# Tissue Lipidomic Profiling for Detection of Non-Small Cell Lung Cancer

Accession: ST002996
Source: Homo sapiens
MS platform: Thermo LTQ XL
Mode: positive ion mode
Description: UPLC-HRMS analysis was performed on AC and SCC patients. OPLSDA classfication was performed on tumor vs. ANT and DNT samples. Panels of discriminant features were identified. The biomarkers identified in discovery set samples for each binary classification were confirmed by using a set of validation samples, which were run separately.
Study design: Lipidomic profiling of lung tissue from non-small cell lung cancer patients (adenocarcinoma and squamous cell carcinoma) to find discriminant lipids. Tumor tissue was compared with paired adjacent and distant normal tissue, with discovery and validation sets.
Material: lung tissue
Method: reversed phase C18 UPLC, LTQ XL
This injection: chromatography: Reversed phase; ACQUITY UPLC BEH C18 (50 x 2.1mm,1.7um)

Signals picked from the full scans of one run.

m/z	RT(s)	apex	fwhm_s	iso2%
760.4902	622	3.2e4	11	-
190.1478	622	2.9e4	16	-
197.5182	622	1.6e4	11	-
782.5630	624	4.8e4	24	-
365.2370	624	1.6e4	165	-
399.7668	624	1.0e4	18	-
770.6008	626	3.3e4	16	-
151.0954	626	2.1e4	34	-
738.5383	629	4.5e4	18	-
796.6141	629	2.2e4	13	-
54.1074	629	5.8e3	16	-
783.6324	631	5.8e4	18	-
421.0225	631	1.6e4	60	-
833.5803	631	1.4e4	11	-
172.1321	635	7.2e3	14	-
199.3149	635	7.1e3	11	-
700.5244	635	6.3e3	18	-
180.0797	635	5.9e3	18	-
756.5470	638	9.7e3	18	-
782.6008	638	9.2e3	16	-
809.6474	640	4.6e4	16	-
88.0747	640	3.1e4	27	-
746.5641	640	1.1e4	14	-
279.1617	640	9.5e3	16	-
90.9756	640	9.0e3	16	-
118.1218	640	8.5e3	11	-
256.1742	640	6.0e3	14	-
102.0920	640	5.7e3	16	-
198.1306	640	5.7e3	14	-
197.4302	642	2.3e4	16	-
537.5307	642	2.3e4	14	-
406.3260	642	2.0e4	16	-
105.0413	642	1.5e4	31	-
79.9888	642	1.3e4	16	-
783.6059	642	7.6e3	9	-
818.6007	642	7.0e3	16	-
794.6002	644	4.9e4	14	-
726.5380	644	4.9e4	16	-
125.9851	644	1.4e4	25	-
227.1629	647	6.7e3	23	-
79.0203	647	5.2e3	14	-
123.0540	647	4.5e3	18	-
786.6267	651	4.5e4	22	-
70.9355	651	1.6e4	20	-
137.0447	651	5.2e3	16	-
54.0972	651	5.2e3	13	-
83.0749	651	4.8e3	74	-
786.5645	653	4.7e4	18	-
786.6725	653	2.0e4	18	-
429.9116	653	1.4e4	11	-
786.6891	653	1.0e4	16	-
786.4859	653	9.9e3	11	-
442.4524	653	6.0e3	25	-
787.6248	656	5.0e4	18	-
87.6240	656	4.9e4	13	-
412.7751	656	2.2e4	11	-
692.5180	656	2.1e4	18	-
315.8539	656	8.3e3	11	-
1142.2773	656	7.9e3	20	-
423.0193	656	7.0e3	22	-
197.4325	658	5.1e4	16	-
786.6646	658	2.9e4	16	-
786.5228	658	2.5e4	18	-
786.5430	658	2.3e4	20	-
429.9027	658	1.9e4	13	-
196.6520	658	1.9e4	18	-
752.5535	658	1.6e4	16	-
199.3296	658	1.5e4	20	-
619.0576	658	1.2e4	13	-
241.8215	658	1.1e4	13	-
197.3516	658	9.3e3	20	-
196.9026	658	9.1e3	11	-
197.5125	658	7.8e3	20	-
60.4557	658	7.7e3	45	-
68.7854	658	6.2e3	54	-
282.9318	658	6.2e3	27	-
282.1268	658	5.9e3	27	-
88.5886	658	5.8e3	36	-
787.5703	660	2.6e4	20	-
114.0903	660	8.3e3	54	-
283.9350	660	5.8e3	47	-
199.3263	662	2.4e4	22	-
139.0498	662	8.3e3	18	-
53.5529	662	4.6e3	40	-
79.8384	665	3.3e4	11	-
136.0608	665	1.1e4	18	-
315.1209	665	5.7e3	107	-
197.4278	667	3.5e4	11	-
771.5660	667	1.6e4	16	-
810.6071	667	1.2e4	7	-
658.5357	667	7.1e3	25	-
809.6474	669	3.3e4	25	-
273.4926	669	1.8e4	22	-
768.5241	669	1.2e4	14	-
768.5810	669	1.2e4	13	-
59.0612	669	6.9e3	16	-
728.5982	669	5.4e3	9	-
231.1151	669	5.3e3	16	-
603.5120	669	5.0e3	16	-
85.5074	671	4.4e4	13	-
